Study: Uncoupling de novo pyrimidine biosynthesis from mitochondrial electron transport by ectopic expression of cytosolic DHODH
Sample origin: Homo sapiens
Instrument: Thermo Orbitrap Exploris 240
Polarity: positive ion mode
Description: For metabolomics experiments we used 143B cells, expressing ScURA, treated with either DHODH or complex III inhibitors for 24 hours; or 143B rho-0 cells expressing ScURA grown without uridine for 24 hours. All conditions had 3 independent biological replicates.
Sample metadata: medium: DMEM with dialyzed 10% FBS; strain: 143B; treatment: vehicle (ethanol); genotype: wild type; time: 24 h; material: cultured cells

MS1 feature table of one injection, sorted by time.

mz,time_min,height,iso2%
311.180,1.35,1.8e5,-
223.169,1.35,1.8e5,-
361.343,1.35,1.6e5,-
428.264,1.35,1.2e5,-
446.275,1.35,1.2e5,-
310.201,1.35,1.1e5,-
257.175,1.35,1.1e5,-
272.222,1.35,1.0e5,-
442.280,1.35,9.9e4,-
121.065,1.35,9.5e4,-
355.296,1.35,9.2e4,-
520.340,1.35,8.4e4,-
267.123,1.37,1.1e6,-
316.285,1.37,8.5e5,-
314.269,1.37,8.4e5,-
522.356,1.37,7.9e5,-
415.289,1.37,5.2e5,-
149.023,1.37,4.5e5,-
255.159,1.37,4.3e5,-
544.340,1.37,2.9e5,-
434.339,1.37,2.6e5,-
395.243,1.37,2.5e5,-
369.170,1.37,2.4e5,-
256.191,1.37,2.3e5,-
300.217,1.37,2.2e5,-
253.180,1.37,2.2e5,-
283.191,1.37,2.0e5,-
254.248,1.37,1.9e5,-
236.113,1.37,1.9e5,-
203.107,1.37,1.9e5,-
339.264,1.37,1.7e5,-
159.065,1.37,1.7e5,-
181.159,1.37,1.7e5,-
218.121,1.37,1.5e5,-
284.186,1.37,1.5e5,-
213.185,1.37,1.4e5,-
265.180,1.37,1.4e5,-
253.216,1.37,1.4e5,-
277.216,1.37,1.3e5,-
327.078,1.37,1.2e5,-
340.212,1.37,1.1e5,-
285.206,1.37,1.1e5,-
546.356,1.37,1.1e5,-
309.226,1.37,1.0e5,-
491.361,1.37,9.9e4,-
302.233,1.37,9.6e4,-
354.263,1.37,9.3e4,-
332.207,1.37,8.3e4,-
341.196,1.38,1.1e6,-
278.248,1.38,9.8e5,-
310.238,1.38,6.2e5,-
267.196,1.38,5.0e5,-
328.248,1.38,4.8e5,-
195.138,1.38,4.0e5,-
204.105,1.38,3.3e5,-
239.164,1.38,3.0e5,-
211.169,1.38,2.8e5,-
272.186,1.38,2.7e5,-
281.102,1.38,2.6e5,-
258.206,1.38,2.4e5,-
241.180,1.38,2.0e5,-
263.237,1.38,1.8e5,-
209.190,1.38,1.8e5,-
531.291,1.38,1.7e5,-
276.232,1.38,1.7e5,-
261.221,1.38,1.6e5,-
155.047,1.38,1.5e5,-
269.175,1.38,1.3e5,-
221.154,1.38,1.2e5,-
209.117,1.38,1.2e5,-
249.206,1.38,1.1e5,-
490.244,1.38,1.0e5,-
290.211,1.38,9.8e4,-
352.133,1.40,1.2e6,-
163.075,1.40,1.1e6,-
249.185,1.40,7.6e5,27
373.062,1.40,4.8e5,-
114.037,1.40,3.4e5,-
691.187,1.40,2.6e5,-
213.149,1.40,2.5e5,-
329.154,1.40,2.0e5,-
270.243,1.40,1.8e5,-
235.154,1.40,1.8e5,-
241.216,1.40,1.7e5,-
238.180,1.40,1.6e5,-
91.054,1.40,1.6e5,-
223.097,1.40,1.5e5,-
233.190,1.40,1.5e5,-
212.201,1.40,1.4e5,-
243.159,1.40,1.4e5,-
256.154,1.40,1.4e5,-
269.248,1.40,1.2e5,-
270.206,1.40,1.2e5,-
115.112,1.40,1.2e5,-
466.329,1.40,1.1e5,-
226.926,1.40,1.0e5,-
105.034,1.40,1.0e5,-
482.360,1.40,9.5e4,-
175.148,1.40,9.3e4,-
189.069,1.40,9.1e4,-
83.777,1.40,9.1e4,-
285.170,1.40,8.3e4,-
209.060,1.40,8.2e4,-
312.253,1.42,1.1e6,-
228.196,1.42,8.0e5,-
225.149,1.42,6.4e5,-
191.164,1.42,5.4e5,-
101.060,1.42,3.3e5,-
494.324,1.42,2.8e5,-
307.238,1.42,2.6e5,-
240.196,1.42,2.4e5,-
245.201,1.42,2.3e5,-
199.169,1.42,2.3e5,-
177.055,1.42,2.1e5,-
235.169,1.42,2.1e5,-
251.201,1.42,2.0e5,-
274.201,1.42,1.9e5,-
307.111,1.42,1.8e5,-
342.228,1.42,1.8e5,-
241.143,1.42,1.7e5,-
223.133,1.42,1.7e5,-
161.096,1.42,1.6e5,-
360.238,1.42,1.5e5,-
225.185,1.42,1.5e5,-
191.128,1.42,1.5e5,-
219.174,1.42,1.4e5,-
185.154,1.42,1.3e5,-
186.185,1.42,1.3e5,-
205.143,1.42,1.2e5,-
480.345,1.42,1.2e5,-
326.196,1.42,1.1e5,-
414.249,1.42,1.0e5,-
225.112,1.42,1.0e5,-
302.196,1.42,1.0e5,-
306.206,1.42,1.0e5,-
315.228,1.42,9.3e4,-
239.128,1.43,1.1e6,-
292.227,1.43,6.2e5,-
496.340,1.43,6.1e5,-
330.264,1.43,5.4e5,-
308.222,1.43,4.4e5,-
359.327,1.43,3.9e5,-
200.165,1.43,3.8e5,-
242.175,1.43,3.3e5,-
375.322,1.43,3.2e5,-
211.133,1.43,3.1e5,-
326.233,1.43,2.9e5,-
309.127,1.43,2.8e5,-
279.170,1.43,2.5e5,-
193.122,1.43,2.4e5,-
476.307,1.43,2.3e5,-
468.309,1.43,2.1e5,-
357.311,1.43,2.1e5,-
224.186,1.43,2.1e5,-
288.253,1.43,1.9e5,-
179.107,1.43,1.8e5,-
197.154,1.43,1.7e5,-
334.295,1.43,1.5e5,-
191.143,1.43,1.5e5,-
193.159,1.43,1.5e5,-
199.133,1.43,1.5e5,-
373.306,1.43,1.4e5,-
579.285,1.43,1.4e5,-
121.101,1.43,1.3e5,-
237.112,1.43,1.3e5,-
379.070,1.43,1.3e5,-
288.181,1.43,1.2e5,-
231.159,1.43,1.2e5,-
503.297,1.43,1.2e5,-
102.091,1.43,1.1e5,-
419.241,1.43,1.1e5,-
200.201,1.43,1.1e5,-
193.101,1.43,1.0e5,-
127.112,1.43,9.4e4,-
205.122,1.43,8.5e4,-
245.186,1.45,1.2e6,-
358.223,1.45,5.3e5,-
289.249,1.45,3.9e5,-
171.102,1.45,3.5e5,-
181.122,1.45,3.3e5,-
198.185,1.45,3.1e5,-
290.269,1.45,3.1e5,-
386.254,1.45,2.8e5,-
169.086,1.45,2.8e5,-
207.138,1.45,2.5e5,-
217.107,1.45,2.2e5,-
371.327,1.45,2.0e5,-
237.185,1.45,1.9e5,-
240.159,1.45,1.9e5,-
229.143,1.45,1.8e5,-
73.065,1.45,1.7e5,-
123.117,1.45,1.7e5,-
286.201,1.45,1.5e5,-
213.112,1.45,1.4e5,-
238.143,1.45,1.4e5,-
253.144,1.45,1.4e5,-
342.239,1.45,1.3e5,-
433.342,1.45,1.2e5,-
254.175,1.45,1.2e5,-
251.164,1.45,1.2e5,-
311.233,1.45,1.2e5,-
86.097,1.45,1.1e5,-
306.264,1.45,1.1e5,-
329.244,1.45,1.0e5,-
250.180,1.45,1.0e5,-
204.138,1.45,9.5e4,-
172.170,1.46,5.7e5,-
228.159,1.46,5.5e5,-
186.149,1.46,5.2e5,-
227.164,1.46,4.8e5,-
332.280,1.46,3.9e5,-
107.070,1.46,2.5e5,-
197.117,1.46,2.4e5,-
336.251,1.46,2.1e5,-
214.180,1.46,2.0e5,-
352.246,1.46,1.8e5,-
131.107,1.46,1.7e5,-
89.060,1.46,1.6e5,-
180.175,1.46,1.6e5,-
234.149,1.46,1.2e5,-
313.249,1.46,1.2e5,-
210.185,1.46,1.1e5,-
111.081,1.46,1.0e5,-
113.060,1.46,1.0e5,-
218.154,1.46,9.9e4,-
320.256,1.46,9.6e4,-
388.254,1.48,3.8e5,-
346.259,1.48,3.5e5,-
272.258,1.48,3.4e5,-
432.281,1.48,2.9e5,-
215.128,1.48,1.8e5,-
325.249,1.48,1.8e5,-
196.170,1.48,1.8e5,-
177.127,1.48,1.6e5,-
123.081,1.48,1.3e5,-
196.154,1.48,1.2e5,-
190.090,1.48,1.2e5,-
299.233,1.48,1.2e5,-
360.330,1.48,1.1e5,-
195.102,1.48,9.7e4,-
264.160,1.48,8.3e4,-
257.222,1.49,5.6e5,-
179.128,1.49,4.7e5,-
169.122,1.49,2.9e5,-
216.196,1.49,2.7e5,-
117.091,1.49,2.1e5,-
260.186,1.49,1.9e5,-
348.275,1.49,1.7e5,-
97.065,1.49,1.6e5,-
409.343,1.49,1.4e5,-
109.101,1.49,1.3e5,-
164.107,1.49,1.2e5,-
220.133,1.49,1.2e5,-
151.112,1.49,1.1e5,-
288.290,1.49,1.0e5,-
167.143,1.49,9.8e4,-
211.097,1.49,9.4e4,-
171.149,1.51,7.3e5,-
275.233,1.51,3.3e5,-
184.170,1.51,2.7e5,-
263.143,1.51,2.2e5,-
166.159,1.51,1.5e5,-
202.180,1.51,1.4e5,-
383.327,1.51,1.1e5,-
320.207,1.51,8.8e4,-
327.202,1.51,7.7e4,-
172.133,1.52,8.5e5,-
343.296,1.52,8.2e5,-
146.118,1.52,6.5e5,-
183.102,1.52,6.3e5,-
344.228,1.52,5.9e5,-
193.144,1.52,5.4e5,-
155.107,1.52,3.9e5,-
243.207,1.52,3.1e5,-
265.155,1.52,1.8e5,-
341.244,1.52,1.3e5,-
402.249,1.52,1.3e5,-
411.358,1.52,1.3e5,-
137.096,1.52,1.0e5,-
133.086,1.52,9.9e4,-
300.202,1.54,8.5e5,-
165.112,1.54,7.6e5,-
283.175,1.54,4.7e5,-
229.191,1.54,2.7e5,-
362.254,1.54,2.0e5,-
274.274,1.54,1.9e5,-
210.149,1.54,1.5e5,-
271.165,1.54,1.4e5,-
273.091,1.54,1.2e5,-
328.223,1.54,1.2e5,-
162.091,1.54,8.8e4,-
240.232,1.54,7.2e4,-
244.154,1.55,9.9e5,-
306.181,1.55,8.1e5,-
167.107,1.55,8.1e5,-
156.138,1.55,7.0e5,-
180.102,1.55,6.0e5,-
164.074,1.55,5.5e5,-
256.176,1.55,4.4e5,-
176.074,1.55,4.2e5,-
174.149,1.55,3.3e5,-
414.333,1.55,3.1e5,-
258.170,1.55,2.9e5,-
185.128,1.55,2.7e5,-
122.097,1.55,2.3e5,-
141.091,1.55,2.1e5,-
158.118,1.55,1.8e5,-
245.138,1.55,1.4e5,-
164.071,1.55,1.3e5,-
115.075,1.55,1.2e5,-
127.075,1.55,1.0e5,-
276.144,1.55,8.8e4,-
139.075,1.55,8.5e4,-
202.144,1.57,1.1e6,-
229.155,1.57,1.0e6,-
218.139,1.57,1.0e6,-
233.150,1.57,9.8e5,-
226.144,1.57,9.5e5,-
203.139,1.57,8.7e5,-
201.160,1.57,8.3e5,-
232.154,1.57,7.7e5,-
230.139,1.57,6.1e5,-
260.149,1.57,6.0e5,-
160.133,1.57,5.4e5,-
295.165,1.57,5.4e5,-
311.185,1.57,5.3e5,-
228.123,1.57,5.0e5,-
302.160,1.57,4.7e5,-
132.102,1.57,4.0e5,-
196.097,1.57,3.7e5,-
214.144,1.57,3.5e5,-
185.117,1.57,3.3e5,-
200.128,1.57,3.2e5,-
882.951,1.57,3.0e5,-
225.124,1.57,3.0e5,-
194.082,1.57,2.9e5,-
246.170,1.57,2.9e5,-
222.113,1.57,2.9e5,-
182.118,1.57,2.8e5,-
212.128,1.57,2.8e5,-
153.091,1.57,2.8e5,-
216.123,1.57,2.7e5,-
196.133,1.57,2.7e5,-
227.128,1.57,2.6e5,-
243.134,1.57,2.6e5,-
168.102,1.57,2.5e5,-
168.138,1.57,2.5e5,-
152.107,1.57,2.4e5,-
165.091,1.57,2.3e5,-
392.218,1.57,2.2e5,-
261.121,1.57,2.2e5,-
240.123,1.57,2.1e5,-
142.123,1.57,2.1e5,-
253.155,1.57,2.1e5,-
215.175,1.57,2.1e5,-
226.108,1.57,2.0e5,-
126.091,1.57,1.8e5,-
240.171,1.57,1.8e5,-
248.149,1.57,1.8e5,-
166.086,1.57,1.8e5,-
129.055,1.57,1.8e5,-
246.134,1.57,1.7e5,-
276.181,1.57,1.7e5,-
224.128,1.57,1.7e5,-
201.112,1.57,1.6e5,-
219.113,1.57,1.6e5,-
344.207,1.57,1.6e5,-
107.086,1.57,1.5e5,-
208.133,1.57,1.5e5,-
274.165,1.57,1.5e5,-
178.086,1.57,1.5e5,-
883.023,1.57,1.4e5,-
242.139,1.57,1.4e5,-
121.065,1.57,1.4e5,-
125.096,1.57,1.4e5,-
187.097,1.57,1.4e5,-
181.086,1.57,1.2e5,-
234.134,1.57,1.2e5,-
238.108,1.57,1.2e5,-
191.107,1.57,1.2e5,-
262.165,1.57,1.2e5,-
95.086,1.57,1.2e5,-
149.096,1.57,1.2e5,-
166.123,1.57,1.2e5,-
208.097,1.57,1.1e5,-
146.096,1.57,1.1e5,-
125.060,1.57,1.0e5,-
135.102,1.57,9.4e4,-
823.955,1.57,8.9e4,-
258.134,1.57,8.6e4,-
187.144,1.59,6.8e5,-
388.197,1.59,6.5e5,-
882.879,1.59,3.9e5,-
882.808,1.59,3.9e5,-
882.665,1.59,3.4e5,-
204.123,1.59,2.8e5,-
168.069,1.59,2.1e5,-
244.118,1.59,1.6e5,-
116.071,1.59,9.7e4,-
194.118,1.60,5.9e5,-
